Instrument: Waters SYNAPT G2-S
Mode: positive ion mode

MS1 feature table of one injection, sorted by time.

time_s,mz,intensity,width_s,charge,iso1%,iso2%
712,511.690,3.2e2,4,-,-,-
712,380.337,2.7e2,9,-,-,-
712,978.328,3.2e2,4,1,65,-
712,552.287,3.0e2,3,-,-,-
712,457.323,2.6e2,3,-,-,-
712,422.345,2.4e2,4,-,-,-
712,177.113,2.3e2,2,-,-,-
712,1108.547,3.7e2,5,-,-,-
712,452.394,3.1e2,2,-,-,-
713,928.708,3.7e2,2,-,-,-
713,509.416,3.2e2,6,-,-,-
713,583.302,2.6e2,1,-,-,-
713,595.312,2.3e2,2,-,-,-
713,401.264,3.1e2,3,-,-,-
713,399.360,5.1e2,3,-,-,-
713,791.565,3.3e2,6,-,-,-
713,285.335,3.1e2,3,-,-,-
713,171.150,3.0e2,2,-,-,-
713,459.310,2.6e2,8,-,-,-
713,540.451,2.4e2,2,-,-,-
713,533.346,3.7e2,2,-,-,-
713,579.539,3.2e2,3,-,-,-
713,327.080,2.8e2,5,-,-,-
713,330.252,2.3e2,5,-,-,-
713,513.417,5.6e2,6,-,-,-
713,200.201,3.7e2,2,-,-,-
713,568.323,3.3e2,1,-,-,-
713,445.223,3.2e2,9,-,-,-
713,938.576,3.0e2,6,-,-,-
713,417.338,2.6e2,3,-,-,-
714,576.287,4.5e2,3,-,-,-
714,1006.346,4.1e2,3,-,-,-
714,655.381,3.9e2,2,-,-,-
714,325.214,3.5e2,2,-,-,-
714,290.088,2.8e2,3,-,-,-
714,465.390,2.7e2,3,-,-,-
714,503.681,5.3e2,1,-,-,-
714,893.556,4.5e2,3,-,-,-
714,804.500,3.2e2,2,-,-,-
714,332.326,3.2e2,2,-,-,-
714,792.669,3.1e2,2,1,53,-
714,385.306,2.4e2,2,-,-,-
714,364.316,5.0e2,2,-,-,-
714,928.715,4.1e2,1,1,56,-
714,518.372,3.9e2,3,-,-,-
714,373.308,3.6e2,3,-,-,-
714,460.182,2.8e2,2,-,-,-
715,584.476,3.7e2,2,-,-,-
715,457.293,3.2e2,7,-,-,-
715,391.317,2.9e2,2,-,-,-
715,744.444,2.9e2,1,-,-,-
715,400.343,2.6e2,1,-,-,-
715,280.266,2.3e2,3,-,-,-
715,163.076,4.2e2,5,-,-,-
715,627.330,2.9e2,2,-,-,-
715,504.210,2.8e2,9,-,-,-
715,553.445,2.5e2,1,-,-,-
715,487.232,5.1e2,6,-,-,-
715,495.389,4.0e2,6,-,-,-
715,1108.562,3.8e2,1,1,92,-
715,631.566,3.2e2,3,-,-,-
715,281.247,2.9e2,1,-,-,-
715,465.251,2.6e2,4,-,-,-
715,532.264,2.5e2,3,-,-,-
715,555.282,3.9e2,4,-,-,-
715,980.580,3.0e2,2,-,-,-
715,577.375,2.7e2,4,-,-,-
715,503.274,2.4e2,2,-,-,-
715,893.535,5.3e2,4,-,-,-
715,296.292,4.4e2,2,-,-,-
715,768.127,4.2e2,3,-,-,-
715,767.659,3.3e2,5,-,-,-
715,437.313,3.0e2,9,-,-,-
715,954.720,2.7e2,4,-,-,-
715,480.279,2.4e2,2,-,-,-
715,183.193,2.3e2,5,-,-,-
716,364.313,4.9e2,3,-,-,-
716,366.140,4.2e2,1,-,-,-
716,98.985,3.6e2,3,-,-,-
716,350.254,2.7e2,3,-,-,-
716,595.265,2.6e2,3,-,-,-
716,981.601,2.5e2,3,-,-,-
716,369.352,2.4e2,4,-,-,-
716,425.364,3.9e2,9,-,-,-
716,730.931,3.6e2,4,-,-,-
716,465.393,2.9e2,3,-,-,-
716,403.317,2.9e2,2,-,-,-
716,663.333,3.8e2,4,-,-,-
716,511.689,3.6e2,3,-,-,-
716,605.424,3.1e2,8,-,-,-
716,452.361,2.4e2,3,-,-,-
717,540.447,4.5e2,2,-,-,-
717,513.423,4.3e2,1,-,-,-
717,420.187,2.6e2,2,-,-,-
717,327.078,3.5e2,7,-,-,-
717,386.296,3.1e2,5,-,-,-
717,136.062,2.8e2,13,-,-,-
717,743.939,2.3e2,2,-,-,-
717,911.730,2.3e2,4,-,-,-
717,417.339,2.3e2,2,-,-,-
717,557.449,4.4e2,5,-,-,-
717,279.232,3.0e2,3,-,-,-
717,504.179,2.9e2,2,-,-,-
717,760.455,2.5e2,2,-,-,-
717,419.316,2.3e2,2,-,-,-
717,195.122,5.5e2,1,-,-,-
717,329.318,4.8e2,3,-,-,-
717,791.557,3.2e2,11,-,-,-
717,561.403,2.8e2,1,-,-,-
717,766.643,2.7e2,2,-,-,-
717,605.610,2.6e2,2,-,-,-
717,955.729,2.6e2,4,-,-,-
717,981.585,2.3e2,2,-,-,-
717,437.317,3.8e2,3,-,-,-
717,496.418,3.8e2,3,-,-,-
717,366.140,3.6e2,13,-,-,-
717,524.309,2.8e2,2,-,-,-
717,573.275,2.5e2,7,-,-,-
717,194.118,2.5e2,2,-,-,-
717,583.301,2.3e2,2,-,-,-
718,601.473,4.9e2,3,-,-,-
718,332.329,4.2e2,2,-,-,-
718,124.087,4.2e2,2,-,-,-
718,1131.791,3.3e2,4,-,-,-
718,812.540,2.5e2,1,-,-,-
718,548.237,2.8e2,7,-,-,-
718,731.435,2.4e2,2,-,-,-
718,644.493,5.5e2,7,-,-,-
718,561.396,5.2e2,10,1,48,-
718,163.077,3.4e2,2,-,-,-
718,767.665,2.3e2,3,-,-,-
718,584.474,3.7e2,6,-,-,-
718,296.293,3.6e2,1,-,-,-
718,440.356,3.2e2,5,-,-,-
718,894.544,3.1e2,4,-,-,-
718,577.520,3.1e2,7,-,-,-
718,451.357,3.0e2,2,-,-,-
718,533.342,2.9e2,3,-,-,-
719,630.616,5.5e2,4,1,36,-
719,623.301,5.2e2,1,-,-,-
719,577.306,3.1e2,11,-,-,-
719,591.288,2.5e2,4,-,-,-
719,443.205,5.1e2,3,-,-,-
719,471.324,4.6e2,7,-,-,-
719,580.539,4.1e2,5,-,-,-
719,319.223,3.7e2,8,-,-,-
719,457.319,3.4e2,5,-,-,-
719,632.567,2.9e2,6,-,-,-
719,760.465,5.6e2,8,-,-,-
719,655.384,5.6e2,1,-,-,-
719,928.710,5.5e2,3,-,-,-
719,489.666,5.4e2,3,-,-,-
719,978.322,3.5e2,4,-,-,-
719,379.308,2.8e2,3,-,-,-
719,1108.555,2.6e2,10,-,-,-
719,316.284,2.6e2,3,-,-,-
719,981.598,2.5e2,9,-,-,-
719,133.086,3.1e2,5,-,-,-
719,618.617,3.0e2,4,-,-,-
719,327.232,2.4e2,4,-,-,-
720,622.801,5.2e2,3,-,-,-
720,547.237,3.6e2,3,-,-,-
720,938.566,2.5e2,5,-,-,-
720,422.342,2.5e2,5,-,-,-
720,551.287,5.1e2,3,-,-,-
720,561.402,3.7e2,4,-,-,-
720,140.003,2.4e2,9,-,-,-
720,732.551,2.4e2,3,-,-,-
720,467.202,2.3e2,4,-,-,-
722,527.389,2.8e2,6,-,-,-
722,268.264,5.4e2,11,-,-,-
722,805.501,4.0e2,3,-,-,-
722,513.421,3.5e2,4,-,-,-
722,401.288,3.3e2,3,-,-,-
722,622.336,2.9e2,7,-,-,-
722,594.764,2.9e2,4,-,-,-
722,488.358,3.6e2,1,-,-,-
722,623.793,2.4e2,3,-,-,-
722,199.073,2.3e2,6,-,-,-
722,339.159,5.1e2,1,-,-,-
722,365.270,3.8e2,3,-,-,-
722,467.372,2.4e2,5,-,-,-
722,440.362,2.3e2,4,-,-,-
723,433.329,3.8e2,5,-,-,-
723,631.572,3.6e2,2,-,-,-
723,457.312,3.3e2,4,-,-,-
723,453.283,3.0e2,1,-,-,-
723,444.331,3.0e2,2,-,-,-
723,672.407,2.9e2,5,-,-,-
723,766.656,5.2e2,11,1,58,-
723,503.678,4.6e2,4,-,-,-
723,457.304,4.0e2,8,-,-,-
723,605.609,3.3e2,4,-,-,-
723,730.930,3.0e2,2,-,-,-
723,452.367,3.0e2,4,-,-,-
723,532.383,2.9e2,5,-,-,-
723,495.390,2.9e2,1,-,-,-
723,619.314,5.3e2,10,1,48,-
723,421.332,3.2e2,2,-,-,-
723,403.319,2.9e2,4,-,-,-
